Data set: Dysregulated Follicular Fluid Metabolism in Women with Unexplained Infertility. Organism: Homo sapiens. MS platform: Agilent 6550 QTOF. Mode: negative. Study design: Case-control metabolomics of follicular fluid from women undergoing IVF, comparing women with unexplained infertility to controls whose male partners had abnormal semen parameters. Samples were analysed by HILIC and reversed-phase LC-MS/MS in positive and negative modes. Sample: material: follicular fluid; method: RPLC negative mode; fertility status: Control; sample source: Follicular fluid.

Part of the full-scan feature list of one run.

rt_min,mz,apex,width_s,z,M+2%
5.69,128.9938,6.1e2,13,-,-
5.69,355.1554,5.9e2,61,-,-
5.69,520.9974,5.0e2,16,-,-
5.69,156.9521,4.4e2,16,-,-
5.69,171.0185,3.7e2,13,-,-
5.70,324.9892,1.5e3,22,-,-
5.70,254.9809,1.0e3,18,-,-
5.70,442.9959,9.4e2,11,-,-
5.70,252.9855,7.3e2,21,-,-
5.70,501.0054,6.9e2,11,-,-
5.70,220.8480,6.5e2,26,-,-
5.70,426.2006,5.1e2,22,-,-
5.70,329.1504,4.2e2,21,-,-
5.70,172.9987,4.0e2,11,-,-
5.70,212.8938,3.9e2,13,-,-
5.74,304.9808,1.9e3,27,-,-
5.74,364.9893,1.0e3,18,-,-
5.74,294.1705,9.9e2,20,-,-
5.74,291.0051,7.1e2,29,-,-
5.74,270.9826,6.9e2,7,-,-
5.74,507.0252,5.3e2,20,-,-
5.74,270.9070,4.6e2,23,-,-
5.74,401.1884,4.1e2,13,-,-
5.77,479.2213,1.2e3,25,1,-
5.77,290.9861,1.1e3,13,-,-
5.77,382.9964,1.0e3,29,-,-
5.77,130.9217,7.2e2,59,-,-
5.77,193.1580,5.2e2,13,-,-
5.80,216.9879,1.1e3,23,-,-
5.80,480.9991,1.1e3,32,-,-
5.80,464.9945,8.2e2,25,-,-
5.80,156.9193,7.5e2,13,-,-
5.80,519.0058,6.9e2,12,-,-
5.80,222.9971,6.4e2,35,-,-
5.80,634.2714,3.6e2,10,-,-
5.84,278.9856,1.2e3,45,-,-
5.84,282.9798,1.0e3,50,-,-
5.84,418.9995,9.0e2,19,-,-
5.84,479.0024,8.8e2,13,-,-
5.84,208.9827,7.2e2,13,-,-
5.85,381.1716,1.5e3,51,1,-
5.85,465.0050,1.1e3,26,-,-
5.85,418.9933,1.1e3,25,-,-
5.85,437.0020,1.0e3,25,-,-
5.85,312.9924,9.8e2,23,-,-
5.85,379.1150,8.5e2,17,-,-
5.85,236.9874,7.0e2,25,-,-
5.85,200.9953,5.9e2,16,-,-
5.85,132.9886,5.7e2,19,-,-
5.85,551.0168,5.2e2,16,-,-
5.85,593.0097,3.6e2,10,-,-
5.85,577.0297,3.4e2,15,-,-
5.87,264.9878,1.1e3,32,-,-
5.87,416.9985,9.7e2,17,-,-
5.87,294.9802,9.1e2,10,-,-
5.87,288.9898,7.3e2,11,-,-
5.87,529.0003,5.2e2,8,-,-
5.87,243.1589,4.6e2,12,-,-
5.87,256.7648,3.3e2,20,-,-
5.92,135.8924,1.1e3,93,-,-
5.92,310.9890,1.1e3,41,-,-
5.92,453.0005,9.2e2,17,-,-
5.92,474.9942,8.4e2,28,-,-
5.92,493.0023,7.9e2,36,-,-
5.92,545.0101,7.3e2,9,-,-
5.92,383.1924,6.7e2,15,-,-
5.92,503.0083,5.7e2,18,-,-
5.96,300.9895,1.0e3,30,-,-
5.96,194.0797,7.9e2,63,-,-
5.96,787.4653,7.4e2,15,-,-
5.96,442.9896,7.4e2,21,-,-
5.96,255.1576,6.4e2,40,-,-
5.96,365.1387,4.7e2,31,-,-
5.96,386.1720,4.5e2,10,-,-
5.99,785.4651,2.1e3,17,-,-
5.99,461.0767,1.0e3,53,-,-
5.99,141.8879,9.8e2,156,-,-
5.99,115.9185,9.1e2,41,-,-
5.99,348.2174,7.2e2,11,-,-
5.99,279.1565,6.9e2,55,-,-
5.99,437.1339,5.4e2,9,-,-
5.99,164.9216,5.1e2,23,-,-
5.99,441.0889,4.9e2,19,-,-
5.99,225.8385,4.6e2,21,-,-
5.99,735.3197,4.5e2,21,-,-
6.03,485.0712,1.6e3,33,1,-
6.03,479.0332,1.4e3,7,-,-
6.03,336.9857,1.3e3,60,-,-
6.03,385.2010,1.3e3,37,-,-
6.03,467.0046,9.0e2,15,-,-
6.03,525.2136,7.6e2,22,-,-
6.03,118.0272,4.9e2,100,-,-
6.03,445.0336,4.6e2,15,-,-
6.04,346.9907,1.3e3,62,-,-
6.04,370.9936,1.1e3,23,-,-
6.04,160.9138,7.0e2,34,-,-
6.04,210.8971,5.6e2,40,-,-
6.04,573.0165,4.6e2,18,-,-
6.04,547.1972,4.4e2,18,-,-
6.06,324.9863,1.5e3,27,-,-
6.06,400.9901,1.3e3,38,-,-
6.06,402.9867,8.3e2,23,-,-
6.06,202.9919,8.0e2,91,-,-
6.06,158.8905,7.3e2,25,-,-
6.10,304.9854,1.8e3,26,-,-
6.10,228.8623,1.2e3,85,-,-
6.10,374.9832,1.1e3,25,-,-
6.10,511.0036,9.7e2,15,-,-
6.10,406.9884,9.7e2,23,-,-
6.10,446.9971,9.5e2,30,-,-
6.10,162.9966,8.3e2,31,-,-
6.10,179.8389,7.3e2,60,-,-
6.10,266.1002,7.2e2,44,-,-
6.10,224.9959,7.2e2,12,-,-
6.10,222.8489,6.9e2,20,-,-
6.10,443.2072,6.7e2,54,-,-
6.10,168.9897,6.5e2,9,-,-
6.10,274.9944,6.2e2,19,-,-
6.10,196.9815,5.5e2,36,-,-
6.10,481.2437,4.9e2,14,-,-
6.10,757.3006,4.4e2,23,-,-
6.15,329.2277,2.3e3,38,1,-
6.15,392.9890,1.2e3,42,-,-
6.15,230.9857,1.2e3,31,-,-
6.15,746.4235,1.1e3,27,-,-
6.15,192.8894,1.0e3,50,-,-
6.15,186.9979,9.4e2,72,-,-
6.15,430.9868,9.3e2,16,-,-
6.15,463.2281,7.1e2,37,-,-
6.15,238.9908,5.7e2,21,-,-
6.15,484.0743,4.7e2,23,-,-
6.15,236.8950,4.6e2,26,-,-
6.19,352.9938,1.2e3,16,-,-
6.19,267.1186,9.4e2,34,-,-
6.19,502.9985,9.3e2,24,-,-
6.19,178.9908,8.8e2,79,-,-
6.19,190.9911,8.1e2,56,-,-
6.19,515.0104,7.7e2,21,-,-
6.19,819.4897,6.7e2,9,-,-
6.19,453.1292,4.6e2,38,-,-
6.22,348.9900,1.5e3,47,-,-
6.22,380.9844,1.4e3,18,-,-
6.22,463.0038,1.1e3,20,-,-
6.22,394.9849,1.1e3,16,-,-
6.22,461.0053,1.1e3,16,-,-
6.22,618.2802,1.0e3,24,-,-
6.22,463.0792,9.6e2,38,-,-
6.22,220.9828,9.5e2,68,-,-
6.22,252.9889,8.4e2,36,-,-
6.22,214.9924,8.0e2,52,-,-
6.22,351.1238,7.7e2,23,-,-
6.22,226.9922,7.4e2,61,-,-
6.22,210.9995,6.0e2,16,-,-
6.22,559.0179,5.3e2,45,-,-
6.22,327.2141,4.9e2,38,-,-
6.22,208.9293,4.5e2,16,-,-
6.22,600.9923,3.9e2,13,-,-
6.22,488.0878,3.4e2,20,-,-
6.24,342.9820,1.6e3,19,-,-
6.24,267.1218,1.4e3,24,-,-
6.24,396.9898,1.3e3,42,-,-
6.24,390.9935,1.2e3,41,-,-
6.24,256.9853,9.4e2,36,-,-
6.24,491.2542,9.2e2,20,-,-
6.24,383.1440,9.2e2,15,-,-
6.24,539.0077,8.3e2,34,-,-
6.24,289.0061,7.4e2,17,-,-
6.24,274.9882,6.6e2,11,-,-
6.24,583.2488,6.3e2,28,-,-
6.24,232.9240,6.3e2,24,-,-
6.24,176.9957,5.8e2,69,-,-
6.24,443.1011,5.0e2,23,-,-
6.24,583.0039,4.9e2,37,-,-
6.24,180.8575,4.2e2,19,-,-
6.25,298.9887,1.3e3,65,-,-
6.25,485.0047,1.2e3,13,-,-
6.25,284.9944,1.1e3,31,-,-
6.25,489.0055,1.1e3,18,-,-
6.25,458.9974,9.7e2,43,-,-
6.25,517.0061,9.5e2,38,-,-
6.25,174.9199,9.4e2,26,-,-
6.25,142.9477,7.0e2,40,-,-
6.25,208.9815,6.7e2,21,-,-
6.25,563.0027,6.5e2,24,-,-
6.25,234.9960,6.0e2,40,-,-
6.25,225.8440,5.7e2,29,-,-
6.25,555.0080,5.1e2,32,-,-
6.25,759.3146,4.9e2,28,-,-
6.25,562.2884,4.5e2,18,-,-
6.25,176.8862,4.4e2,28,-,-
6.29,324.9926,1.5e3,17,-,-
6.29,452.9985,1.2e3,24,-,-
6.29,481.0055,1.2e3,15,-,-
6.29,190.8857,8.2e2,21,-,-
6.29,737.3330,4.5e2,44,-,-
6.29,438.1381,4.0e2,16,-,-
6.33,428.9993,1.1e3,14,-,-
6.33,444.9987,1.0e3,22,-,-
6.33,465.0911,9.5e2,44,-,-
6.33,365.1886,9.4e2,32,-,-
6.33,177.8424,8.8e2,24,-,-
6.33,489.0863,7.6e2,20,-,-
6.33,207.8343,7.0e2,24,-,-
6.33,222.8441,6.0e2,38,-,-
6.33,403.1641,4.6e2,20,-,-
6.37,620.2942,1.7e3,24,-,-
6.37,286.9893,1.3e3,69,-,-
6.37,364.9918,1.2e3,25,-,-
6.37,237.0881,1.1e3,57,-,-
6.37,471.0023,9.5e2,25,-,-
6.37,260.9905,7.7e2,18,-,-
6.37,239.1626,7.4e2,45,-,-
6.37,164.9943,7.0e2,76,-,-
6.37,167.0178,6.6e2,46,-,-
6.37,155.9094,5.4e2,30,-,-
6.40,356.9904,1.7e3,42,-,-
6.40,328.9864,1.6e3,62,-,-
6.40,487.0829,1.4e3,66,-,-
6.40,458.9905,1.2e3,30,-,-
6.40,420.9953,1.1e3,32,-,-
6.40,438.9920,1.1e3,28,-,-
6.40,258.9926,9.1e2,30,-,-
6.40,535.0032,8.4e2,22,-,-
6.43,386.9838,1.2e3,15,-,-
6.43,428.9888,1.2e3,13,-,-
6.43,499.2656,1.1e3,37,1,-
6.43,218.9875,9.2e2,13,-,-
6.43,194.9871,7.3e2,32,-,-
6.43,226.9897,7.2e2,30,-,-
6.43,573.0082,6.5e2,19,-,-
6.43,175.8339,6.2e2,31,-,-
6.43,220.8475,4.9e2,26,-,-
6.45,485.0788,1.5e3,32,-,-
6.45,442.9977,1.2e3,24,-,-
6.45,481.0649,1.2e3,32,-,-
6.45,364.9850,1.2e3,12,-,-
6.45,501.2222,1.1e3,29,-,-
6.45,511.0005,1.0e3,16,-,-
6.45,459.1394,8.1e2,36,-,-
6.45,132.9891,6.1e2,34,-,-
6.45,156.9531,4.7e2,23,-,-
6.45,378.0976,4.3e2,18,-,-
6.49,523.2018,1.9e3,25,1,44
6.49,390.2320,1.5e3,23,-,-
6.49,220.9838,1.1e3,16,-,-
6.49,464.9938,1.1e3,13,-,-
6.49,233.1524,1.0e3,29,-,-
6.49,498.2665,8.7e2,58,-,-
6.49,141.8846,8.5e2,14,-,-
6.49,141.8670,7.8e2,43,-,-
6.49,256.9813,6.2e2,11,-,-
6.49,188.9938,5.8e2,16,-,-
6.49,739.3520,5.7e2,14,-,-
6.49,555.1500,4.5e2,24,-,-
6.53,159.8429,1.6e3,82,-,-
6.53,370.9890,1.2e3,27,-,-
6.53,395.2046,1.1e3,28,-,-
6.53,214.9940,1.1e3,11,-,-
6.53,156.9199,9.0e2,28,-,-
6.53,260.9939,7.7e2,19,-,-
6.53,346.8867,7.5e2,116,-,-
6.53,361.2338,6.7e2,26,-,-
6.53,567.0026,6.5e2,51,-,-
6.53,238.9903,6.2e2,20,-,-
6.53,208.9340,6.1e2,11,-,-
6.53,311.1850,5.8e2,27,-,-
6.53,489.0903,5.7e2,22,-,-
6.53,431.1249,5.7e2,28,-,-
6.53,615.0158,4.9e2,13,-,-
6.53,461.1370,4.6e2,9,-,-
6.57,374.9876,2.3e3,63,-,-
6.57,358.9874,1.5e3,30,-,-
6.57,481.0012,1.2e3,7,-,-
6.57,330.9201,1.1e3,37,-,-
6.57,395.1985,1.0e3,23,-,-
6.57,284.9892,1.0e3,19,-,-
6.57,262.9937,9.0e2,60,-,-
6.57,167.0182,7.9e2,52,-,-
6.57,194.0768,7.0e2,32,-,-
6.57,503.2222,5.9e2,13,-,-
6.57,311.1820,5.5e2,28,-,-
6.57,426.2105,5.3e2,18,-,-
6.57,761.3322,3.7e2,15,-,-
6.58,410.2151,1.9e3,21,-,-
6.58,422.1521,1.3e3,23,-,-
6.58,437.1303,1.2e3,21,-,-
6.58,308.9892,1.0e3,73,-,-
6.58,236.9894,9.6e2,30,-,-
6.58,563.0147,8.8e2,18,-,-
6.58,218.9849,8.5e2,12,-,-
6.58,421.2063,7.9e2,15,-,-
6.58,443.2107,7.3e2,25,-,-
6.58,176.9247,6.5e2,77,-,-
6.58,200.9940,5.9e2,33,-,-
6.58,373.1696,5.6e2,24,-,-
6.58,622.3146,5.0e2,16,-,-
6.62,437.1347,1.5e3,38,-,-
6.62,302.9832,1.4e3,18,-,-
6.62,198.9994,6.2e2,9,-,-
6.62,209.0016,6.2e2,67,-,-
6.62,312.8792,5.7e2,13,-,-
6.62,421.2118,5.6e2,23,-,-
6.62,236.8953,5.4e2,18,-,-
6.62,451.1667,5.2e2,25,-,-
6.62,200.9204,4.6e2,8,-,-
6.62,308.8389,4.2e2,9,-,-
6.64,423.1483,2.3e3,32,1,-
6.64,342.9870,1.9e3,15,-,-
6.64,390.2363,1.5e3,14,-,-
6.64,384.9906,1.3e3,36,-,-
6.64,466.9999,1.3e3,62,-,-
6.64,449.1681,1.2e3,37,-,-
6.64,539.0066,1.1e3,17,-,-
6.64,463.0884,1.0e3,22,-,-
6.64,276.9890,1.0e3,29,-,-
6.64,332.9847,9.9e2,14,-,-
6.64,551.0150,9.4e2,27,-,-
6.64,381.1323,9.4e2,12,-,-
6.64,233.1485,5.6e2,21,-,-
6.64,257.1729,4.6e2,15,-,-
6.64,263.8499,4.6e2,19,-,-
6.64,479.1590,4.4e2,12,-,-
6.65,220.9808,1.4e3,24,-,-
6.65,430.1280,1.3e3,40,-,-
6.65,411.1860,9.4e2,11,-,-
6.65,202.9883,7.3e2,14,-,-
6.65,174.9187,7.2e2,6,-,-
6.65,585.0028,6.5e2,20,-,-
6.65,169.0092,5.8e2,11,-,-
6.65,279.1567,5.2e2,12,-,-
6.69,338.9921,1.5e3,66,-,-
6.69,398.9930,1.4e3,16,-,-
6.69,278.9892,1.1e3,9,-,-
6.69,484.2823,9.7e2,16,-,-
6.69,146.9852,9.6e2,32,-,-
6.69,210.9943,7.8e2,45,-,-
6.69,258.9194,7.7e2,53,-,-
6.69,583.0146,7.6e2,7,-,-
6.69,230.8605,5.9e2,78,-,-
6.69,172.9236,5.2e2,12,-,-
6.69,351.1185,3.9e2,7,-,-
6.71,356.9861,1.6e3,14,-,-
6.71,390.9891,1.6e3,29,-,-
6.71,216.9876,1.5e3,49,-,-
6.71,416.9929,1.5e3,43,-,-
6.71,424.9987,1.2e3,9,-,-
6.71,377.2494,8.6e2,22,-,-
6.71,274.9878,8.5e2,20,-,-
6.71,549.0070,8.2e2,50,-,-
6.71,416.2144,8.2e2,55,-,-
6.71,143.8852,7.4e2,72,-,-
6.71,439.1308,6.4e2,53,-,-
6.71,609.0139,6.0e2,5,-,-
6.71,431.2235,6.0e2,23,-,-
6.71,513.2637,5.0e2,17,-,-
6.71,309.1677,3.5e2,10,-,-
6.74,280.9830,1.4e3,48,-,-
6.74,308.9923,1.2e3,8,-,-
6.74,555.0006,1.1e3,23,-,-
6.74,244.9809,9.0e2,24,-,-
6.74,259.8110,7.7e2,32,-,-
6.74,477.0541,7.7e2,7,-,-
6.74,349.1084,7.4e2,12,-,-
6.76,370.9836,1.4e3,7,-,-
6.76,148.8888,1.4e3,72,-,-
6.76,412.9886,1.3e3,8,-,-
6.76,495.0041,1.2e3,71,-,-
6.76,474.9937,1.2e3,8,-,-
6.76,306.9872,1.1e3,38,-,-
6.76,141.8879,1.0e3,117,-,-
6.76,232.9820,1.0e3,74,-,-
6.76,559.0104,1.0e3,24,-,-
6.76,383.1850,7.5e2,58,-,-
6.76,208.9844,7.4e2,17,-,-
6.76,607.0114,7.2e2,10,-,-
6.76,174.9208,7.1e2,49,-,-
6.76,258.9864,6.5e2,12,-,-
6.76,621.0109,6.4e2,8,-,-
6.76,128.0324,5.0e2,16,-,-
6.77,176.8330,2.4e3,211,-,-
6.77,472.9986,1.8e3,65,-,-
6.77,481.1610,1.6e3,32,-,-
6.77,455.0007,1.4e3,92,-,-
6.77,469.0027,1.3e3,56,-,-
6.77,545.0120,1.3e3,44,-,-
6.77,519.0018,1.3e3,14,-,-
6.77,509.0051,1.0e3,9,-,-
6.77,557.0089,9.9e2,42,-,-
6.77,282.9988,9.1e2,11,-,-
6.77,179.8377,6.7e2,30,-,-
6.77,155.9088,5.9e2,15,-,-
6.77,602.9992,5.9e2,15,-,-
6.77,184.8715,5.8e2,8,-,-
6.77,645.0091,5.3e2,11,-,-
6.77,176.8850,4.8e2,8,-,-
6.77,178.8819,4.8e2,6,-,-
6.79,438.9881,1.4e3,10,-,-
6.79,458.9936,1.3e3,15,-,-
6.79,129.8906,9.2e2,108,-,-
6.79,262.9888,8.8e2,10,-,-
